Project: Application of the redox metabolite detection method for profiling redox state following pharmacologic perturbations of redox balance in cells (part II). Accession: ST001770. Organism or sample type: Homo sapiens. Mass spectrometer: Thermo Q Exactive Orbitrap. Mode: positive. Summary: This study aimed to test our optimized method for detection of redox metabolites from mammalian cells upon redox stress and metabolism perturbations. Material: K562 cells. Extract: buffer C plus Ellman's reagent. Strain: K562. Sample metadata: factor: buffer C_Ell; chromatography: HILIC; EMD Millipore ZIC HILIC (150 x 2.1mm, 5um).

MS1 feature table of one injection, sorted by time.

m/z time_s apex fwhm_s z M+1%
111.008 565 4.6e5 15 - -
266.086 565 4.3e5 9 - -
795.056 565 2.4e5 9 - -
493.110 565 2.4e5 9 - -
433.330 565 2.2e5 15 - -
115.039 565 2.2e5 13 - -
210.060 565 2.1e5 13 - -
552.075 565 1.7e5 11 - -
316.059 565 1.6e5 15 - -
169.986 565 1.2e5 9 - -
360.149 565 9.6e4 11 - -
567.049 567 8.7e5 15 1 23
130.055 567 7.7e5 13 - -
273.018 567 6.8e5 13 - -
375.052 567 6.7e5 9 - -
284.028 567 6.4e5 9 - -
190.071 567 6.2e5 13 - -
142.021 567 5.8e5 17 - -
391.017 567 5.8e5 17 - -
375.040 567 5.6e5 17 - -
361.056 567 5.0e5 13 - -
372.044 567 4.6e5 9 - -
190.107 567 4.3e5 21 - -
868.365 567 3.9e5 11 2 75
420.331 567 3.8e5 26 - -
210.087 567 3.0e5 9 - -
378.083 567 2.7e5 9 - -
100.075 567 2.6e5 9 - -
281.061 567 2.6e5 13 - -
449.050 567 2.6e5 13 - -
361.171 567 2.3e5 11 - -
231.097 567 2.2e5 13 - -
74.060 567 2.0e5 17 - -
226.180 567 1.8e5 11 - -
158.081 567 1.6e5 13 - -
101.017 567 1.6e5 11 - -
270.054 567 1.5e5 13 - -
208.169 567 1.5e5 9 - -
97.028 567 1.4e5 13 - -
228.111 567 1.3e5 9 - -
136.021 567 1.2e5 13 - -
161.128 567 1.0e5 9 - -
204.043 569 9.4e5 19 - -
162.076 569 7.8e5 13 - -
263.073 569 6.9e5 9 - -
239.138 569 6.0e5 19 - -
200.075 569 6.0e5 9 - -
157.074 569 4.8e5 19 - -
551.072 569 4.4e5 13 - -
516.032 569 4.0e5 19 - -
371.041 569 3.4e5 9 - -
500.054 569 3.1e5 9 - -
274.103 569 2.6e5 13 - -
365.104 569 2.5e5 11 - -
950.819 569 2.5e5 9 - -
101.060 569 2.3e5 11 - -
502.064 569 2.2e5 9 - -
232.042 569 2.1e5 9 - -
172.116 569 2.1e5 15 - -
154.044 569 1.5e5 11 - -
194.117 569 1.5e5 9 - -
313.143 569 1.4e5 15 - -
148.096 569 1.2e5 9 - -
83.270 569 9.7e4 9 - -
267.097 571 4.4e5 11 - -
333.176 571 3.4e5 9 - -
219.097 571 3.2e5 11 - -
144.065 571 2.4e5 13 - -
234.077 571 2.3e5 9 - -
214.986 571 2.1e5 9 - -
665.162 571 1.8e5 11 - -
99.785 571 1.5e5 9 - -
277.199 573 3.7e5 13 - -
144.982 573 3.5e5 21 - -
89.107 573 1.8e5 11 - -
252.107 575 8.8e5 6 - -
112.112 575 3.4e5 15 - -
249.184 575 3.3e5 43 - -
184.092 577 8.2e5 9 - -
198.053 577 6.6e5 9 - -
572.186 580 1.0e6 13 - -
353.123 580 4.6e5 6 - -
71.073 580 3.2e5 9 - -
166.062 582 7.2e5 11 - -
183.734 584 9.7e5 17 - -
91.784 584 4.3e5 13 - -
112.112 588 3.1e5 15 - -
147.168 590 2.9e5 17 - -
113.071 590 2.7e5 9 - -
116.070 592 5.8e5 47 - -
76.459 592 3.4e5 13 - -
76.457 592 2.4e5 13 - -
335.090 592 2.3e5 13 - -
129.018 592 1.9e5 13 - -
116.034 595 1.0e6 11 - -
74.024 595 4.2e5 11 - -
837.144 595 2.8e5 9 - -
126.266 595 2.4e5 13 - -
280.102 595 1.3e5 13 - -
505.100 597 9.1e5 11 - -
376.026 597 7.2e5 15 - -
420.331 597 4.7e5 311 - -
274.068 597 4.7e5 13 - -
272.999 597 3.3e5 15 - -
475.094 597 1.9e5 13 - -
664.115 597 1.7e5 11 - -
184.088 599 6.3e5 13 - -
123.055 599 5.2e5 143 - -
170.092 599 3.2e5 43 - -
195.123 599 2.7e5 243 - -
177.127 599 2.7e5 261 - -
716.153 599 2.7e5 11 - -
195.003 599 2.3e5 9 - -
132.102 599 1.6e5 13 - -
175.119 599 1.4e5 9 - -
149.023 601 6.0e5 541 - -
277.150 601 2.5e5 9 - -
192.050 601 1.8e5 9 - -
448.047 603 7.7e5 15 - -
927.139 603 5.4e5 9 - -
310.112 603 4.9e5 13 - -
245.060 603 4.3e5 9 - -
184.100 603 3.6e5 9 - -
378.070 603 3.3e5 15 - -
321.053 603 2.1e5 13 - -
417.090 603 1.9e5 13 - -
275.052 603 1.5e5 11 - -
148.080 603 1.4e5 61 - -
360.060 603 1.3e5 11 - -
158.081 603 7.6e4 9 - -
184.083 605 9.1e5 24 - -
234.024 605 8.4e5 17 - -
656.096 605 5.7e5 11 - -
606.144 605 5.4e5 11 - -
184.088 605 4.5e5 17 - -
639.071 605 4.2e5 11 - -
760.582 605 3.5e5 45 - -
544.122 605 3.2e5 11 - -
431.072 605 2.7e5 11 - -
700.148 605 2.2e5 9 - -
757.086 605 2.1e5 15 - -
123.979 605 2.1e5 11 - -
158.154 605 1.8e5 530 - -
359.096 605 1.7e5 13 - -
171.138 605 1.6e5 478 - -
455.075 605 1.4e5 11 - -
462.145 605 1.3e5 19 - -
845.148 608 6.7e5 9 - -
194.032 608 5.7e5 13 - -
195.016 608 5.1e5 9 - -
343.112 608 5.1e5 9 - -
90.055 608 4.9e5 13 - -
290.020 608 4.7e5 11 - -
325.101 608 3.2e5 11 - -
405.068 608 3.0e5 11 - -
572.067 608 2.7e5 11 - -
377.098 608 2.4e5 11 - -
122.995 608 2.3e5 11 - -
139.058 608 2.2e5 13 - -
367.077 608 1.9e5 11 - -
867.128 608 1.7e5 9 - -
279.158 608 1.6e5 534 - -
146.980 608 1.5e5 163 - -
275.038 608 1.4e5 13 - -
136.021 608 1.2e5 241 - -
136.048 608 1.0e5 26 - -
205.082 610 5.4e5 15 - -
112.050 610 4.9e5 17 - -
625.114 610 4.2e5 15 - -
292.102 610 4.1e5 17 - -
300.084 610 3.1e5 13 - -
257.041 610 2.9e5 17 - -
325.042 610 2.4e5 11 - -
126.055 610 2.1e5 19 - -
264.047 610 1.8e5 26 - -
192.032 610 1.2e5 17 - -
202.107 610 9.8e4 9 - -
428.178 610 6.9e4 9 - -
144.065 612 8.5e5 15 - -
616.044 612 7.5e5 13 1 14
422.035 612 6.5e5 15 - -
415.122 612 6.0e5 11 - -
168.065 612 4.8e5 15 - -
144.982 612 3.8e5 174 - -
826.189 612 3.4e5 13 - -
468.077 612 2.1e5 9 - -
535.095 612 2.0e5 9 - -
175.082 612 1.4e5 9 - -
141.018 612 1.1e5 22 - -
90.091 612 1.0e5 28 - -
221.021 612 8.2e4 11 - -
239.031 614 1.0e6 13 - -
166.071 614 5.5e5 22 - -
274.091 614 5.4e5 15 - -
841.104 614 4.5e5 15 1 31
791.153 614 2.1e5 17 - -
256.094 614 1.5e5 22 - -
313.143 614 1.5e5 528 - -
171.005 614 1.4e5 13 - -
786.599 614 1.4e5 9 - -
330.008 614 1.3e5 159 - -
264.054 614 1.1e5 11 - -
127.039 614 9.2e4 17 - -
151.112 614 8.6e4 24 - -
335.082 614 7.0e4 11 - -
144.048 616 8.6e5 11 - -
104.109 616 5.4e5 11 - -
360.149 616 3.3e5 30 - -
104.111 616 3.1e5 9 - -
262.038 616 1.8e5 11 - -
105.104 616 1.7e5 17 - -
239.148 616 1.6e5 150 - -
123.044 616 1.6e5 11 - -
122.096 616 1.2e5 154 - -
241.154 616 1.2e5 239 - -
646.036 616 1.2e5 11 - -
813.134 616 1.1e5 9 - -
277.150 616 1.1e5 13 - -
251.185 616 1.1e5 11 - -
158.081 616 1.0e5 17 - -
176.066 616 1.0e5 11 - -
342.139 616 9.8e4 9 - -
259.113 616 9.0e4 28 - -
129.066 616 8.8e4 65 - -
104.079 616 8.7e4 15 - -
252.997 616 8.4e4 13 - -
339.107 616 7.6e4 11 - -
358.233 616 6.7e4 20 - -
290.123 616 6.1e4 9 - -
184.080 618 3.3e5 11 - -
260.053 618 3.3e5 9 - -
652.052 618 3.3e5 13 - -
868.136 618 2.3e5 15 - -
191.066 618 1.9e5 20 - -
637.135 618 1.8e5 13 - -
294.054 618 1.4e5 126 - -
863.085 618 1.4e5 11 - -
297.034 618 1.3e5 15 - -
132.102 618 1.3e5 78 - -
256.068 618 8.7e4 11 - -
150.112 618 5.7e4 9 - -
374.062 618 5.4e4 11 - -
130.159 620 7.5e5 256 - -
195.101 620 1.1e5 237 - -
428.275 620 1.1e5 22 - -
139.123 620 1.0e5 52 - -
283.122 620 8.9e4 28 - -
340.028 620 8.6e4 11 - -
163.075 620 7.2e4 33 - -
448.362 620 6.9e4 28 - -
263.106 620 6.8e4 22 - -
664.115 620 6.6e4 35 - -
291.639 620 5.8e4 11 - -
255.064 623 1.0e6 13 - -
231.097 623 7.4e5 15 1 11
158.165 623 4.2e5 20 - -
277.046 623 2.0e5 11 - -
123.040 623 1.7e5 43 - -
72.081 623 1.4e5 24 - -
268.110 623 1.0e5 20 - -
139.098 623 8.7e4 22 - -
120.056 623 7.6e4 24 - -
303.177 623 6.8e4 9 - -
235.092 625 3.2e5 15 - -
365.105 625 2.2e5 17 - -
349.053 625 1.2e5 13 - -
349.135 625 1.1e5 13 - -
237.996 625 9.7e4 17 - -
250.188 625 7.9e4 15 - -
233.042 625 7.1e4 9 - -
347.167 625 7.0e4 9 - -
292.113 625 6.5e4 11 - -
228.037 625 6.5e4 11 - -
297.084 625 5.6e4 9 - -
144.987 625 5.1e4 9 - -
129.138 627 9.9e5 13 1 7
263.013 627 4.2e5 11 - -
234.077 627 3.5e5 20 - -
112.112 627 2.9e5 11 - -
232.140 627 2.3e5 11 - -
255.008 627 2.1e5 11 - -
187.071 627 1.7e5 11 - -
231.026 627 1.3e5 13 - -
208.044 627 1.0e5 26 - -
156.987 627 1.0e5 9 - -
730.237 627 9.7e4 9 - -
513.976 627 9.5e4 15 - -
450.018 627 9.1e4 28 - -
250.051 627 8.8e4 11 - -
431.383 627 7.3e4 37 - -
172.097 627 5.6e4 15 - -
174.128 627 5.6e4 11 - -
232.042 627 5.1e4 9 - -
177.113 627 5.0e4 15 - -
157.080 629 6.1e5 24 - -
165.088 629 3.7e5 22 - -
492.007 629 2.9e5 26 - -
142.026 629 2.4e5 13 - -
293.084 629 1.6e5 11 - -
174.998 629 1.4e5 9 - -
318.202 629 1.1e5 9 - -
157.074 629 9.6e4 17 - -
113.107 629 9.4e4 24 - -
355.068 629 8.6e4 17 - -
261.120 629 8.6e4 13 - -
274.990 629 8.5e4 9 - -
166.086 629 7.9e4 17 - -
212.084 629 7.6e4 9 - -
464.373 629 7.6e4 30 - -
89.107 629 7.5e4 9 - -
236.998 629 6.6e4 11 - -
186.062 629 6.5e4 13 - -
172.169 629 6.2e4 15 - -
126.091 629 5.5e4 9 - -
664.460 629 5.5e4 13 - -
372.065 629 5.4e4 24 - -
878.482 629 4.9e4 13 - -
538.163 629 4.8e4 15 - -
276.155 631 2.7e5 11 - -
231.011 631 2.2e5 13 - -
233.026 631 1.8e5 15 - -
241.048 631 1.4e5 13 - -
164.008 631 1.2e5 11 - -
138.102 631 1.0e5 50 - -
139.050 631 8.9e4 222 - -
169.133 631 5.7e4 15 - -
950.594 631 5.6e4 9 - -
447.346 631 4.5e4 13 - -
262.103 634 3.3e5 37 - -
253.008 634 2.7e5 22 - -
537.165 634 9.5e4 224 - -
304.032 634 8.7e4 11 - -
97.028 634 8.4e4 35 - -
253.102 634 7.7e4 15 - -
285.200 634 7.5e4 13 - -
205.086 634 6.8e4 20 - -
290.123 634 6.3e4 9 - -
280.103 634 4.9e4 22 - -
169.122 634 4.7e4 11 - -
338.076 636 8.1e5 13 1 8
261.108 636 2.2e5 15 - -
262.906 636 2.2e5 15 - -
436.866 636 2.0e5 13 - -
243.097 636 1.8e5 15 - -
332.884 636 1.1e5 13 - -
360.883 636 9.5e4 11 - -
254.087 636 8.7e4 19 - -
213.015 636 7.5e4 17 - -
237.108 636 5.7e4 15 - -
194.066 636 5.3e4 17 - -
138.055 638 6.7e5 15 - -
142.948 638 6.5e5 17 - -
190.107 638 3.8e5 209 - -
221.077 638 2.8e5 20 - -
452.843 638 1.7e5 13 - -
168.065 638 1.6e5 17 - -
700.918 638 1.5e5 9 - -
234.185 638 1.2e5 226 - -
203.183 638 9.6e4 30 - -
187.079 638 8.0e4 11 - -
265.179 638 6.4e4 15 - -
438.842 640 9.3e5 13 - -
416.860 640 8.8e5 11 - -
430.861 640 5.6e5 15 - -
414.883 640 3.6e5 13 - -
176.961 640 2.9e5 17 - -
209.059 640 2.8e5 15 - -
336.893 640 2.7e5 15 - -
218.124 640 2.6e5 13 - -
212.032 640 2.4e5 13 - -
288.084 640 2.2e5 11 - -
230.042 640 1.7e5 26 - -
504.963 640 1.6e5 15 - -
305.000 640 1.5e5 17 - -
358.875 640 1.4e5 13 - -
658.740 640 1.1e5 9 - -
373.911 640 1.0e5 13 - -
203.006 640 1.0e5 13 - -
950.706 640 1.0e5 13 - -
550.821 640 9.4e4 13 - -
602.942 640 9.0e4 11 - -
177.958 640 8.8e4 45 - -
252.997 640 8.8e4 43 - -
502.917 640 8.6e4 9 - -
274.092 640 7.6e4 17 - -
275.934 640 6.5e4 9 - -
245.056 642 7.7e5 11 - -
482.996 642 4.7e5 15 - -
500.023 642 4.3e5 17 - -
357.055 642 3.8e5 11 - -
306.094 642 3.5e5 24 - -
475.095 642 3.3e5 19 1 21
460.824 642 3.3e5 13 - -
174.039 642 2.1e5 39 - -
950.819 642 1.9e5 6 - -
240.924 642 1.9e5 13 - -
207.005 642 1.5e5 17 - -
433.886 642 1.5e5 11 - -
402.977 642 1.5e5 15 - -
267.038 642 1.1e5 9 - -
